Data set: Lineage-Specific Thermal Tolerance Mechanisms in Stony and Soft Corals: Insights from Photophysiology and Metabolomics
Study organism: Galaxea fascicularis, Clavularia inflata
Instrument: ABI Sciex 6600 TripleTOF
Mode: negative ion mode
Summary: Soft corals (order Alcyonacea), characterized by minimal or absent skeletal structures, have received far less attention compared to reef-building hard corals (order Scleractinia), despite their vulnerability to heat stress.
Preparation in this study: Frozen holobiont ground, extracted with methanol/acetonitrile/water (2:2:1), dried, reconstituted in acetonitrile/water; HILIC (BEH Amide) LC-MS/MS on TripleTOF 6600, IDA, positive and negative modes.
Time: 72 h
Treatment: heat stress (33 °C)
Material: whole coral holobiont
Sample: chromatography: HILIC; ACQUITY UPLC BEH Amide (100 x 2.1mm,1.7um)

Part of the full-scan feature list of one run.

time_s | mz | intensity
143 | 74.025 | 1.3e6
143 | 921.561 | 1.2e6
143 | 94.013 | 7.2e5
143 | 91.845 | 5.2e5
144 | 105.046 | 3.3e6
144 | 788.522 | 1.8e6
144 | 133.052 | 1.7e6
144 | 783.570 | 1.4e6
144 | 238.012 | 1.2e6
144 | 902.611 | 9.5e5
144 | 128.035 | 8.0e5
144 | 186.078 | 6.1e5
145 | 828.601 | 5.8e6
145 | 780.520 | 3.8e6
145 | 825.575 | 3.7e6
145 | 969.521 | 3.5e6
145 | 726.548 | 3.3e6
145 | 122.036 | 2.5e6
145 | 129.019 | 2.3e6
145 | 808.588 | 2.2e6
145 | 248.080 | 1.9e6
145 | 177.041 | 1.9e6
145 | 86.001 | 1.3e6
145 | 84.009 | 1.1e6
145 | 147.031 | 1.1e6
145 | 862.593 | 1.1e6
145 | 885.603 | 8.8e5
145 | 73.041 | 7.3e5
145 | 464.286 | 6.5e5
145 | 770.570 | 8.7e6
145 | 724.530 | 5.4e6
145 | 768.552 | 4.7e6
145 | 830.585 | 2.5e6
145 | 758.571 | 2.3e6
145 | 118.041 | 2.2e6
145 | 99.009 | 1.9e6
145 | 728.560 | 1.8e6
145 | 738.544 | 1.7e6
145 | 688.455 | 1.6e6
145 | 832.606 | 1.4e6
145 | 704.451 | 1.2e6
145 | 669.414 | 9.1e5
145 | 712.530 | 8.3e5
145 | 213.017 | 8.3e5
145 | 88.015 | 7.6e5
145 | 730.576 | 6.9e5
146 | 762.507 | 3.6e6
146 | 814.559 | 2.7e6
146 | 699.493 | 2.6e6
146 | 741.529 | 2.6e6
146 | 697.479 | 2.3e6
146 | 756.555 | 2.3e6
146 | 197.032 | 1.6e6
146 | 797.548 | 1.6e6
146 | 692.452 | 1.3e6
146 | 481.293 | 1.3e6
146 | 822.570 | 1.1e6
146 | 820.560 | 1.1e6
146 | 358.177 | 1.1e6
146 | 803.595 | 9.6e5
146 | 674.479 | 7.4e5
146 | 509.289 | 6.4e5
146 | 80.033 | 5.3e5
147 | 664.420 | 2.6e6
147 | 463.284 | 2.4e6
147 | 804.576 | 2.1e6
147 | 698.519 | 1.9e6
147 | 634.409 | 1.4e6
147 | 821.568 | 1.3e6
147 | 819.552 | 1.2e6
147 | 671.466 | 1.2e6
147 | 136.052 | 1.1e6
147 | 111.009 | 9.8e5
147 | 781.557 | 7.1e5
147 | 120.032 | 6.7e5
147 | 175.025 | 6.3e5
147 | 381.192 | 6.0e5
147 | 738.508 | 2.7e6
147 | 354.237 | 1.2e6
147 | 696.500 | 1.2e6
147 | 730.539 | 1.0e6
147 | 673.481 | 9.1e5
147 | 409.307 | 9.1e5
147 | 736.491 | 8.5e5
147 | 191.021 | 6.2e5
148 | 870.624 | 5.3e6
148 | 853.609 | 3.5e6
148 | 796.587 | 3.5e6
148 | 716.524 | 2.6e6
148 | 114.020 | 1.6e6
148 | 790.565 | 1.6e6
148 | 725.510 | 1.6e6
148 | 773.545 | 1.5e6
148 | 841.578 | 1.1e6
148 | 132.057 | 9.6e5
148 | 289.181 | 9.0e5
148 | 231.016 | 6.1e5
149 | 87.020 | 8.8e6
149 | 113.024 | 7.5e6
149 | 87.009 | 6.7e6
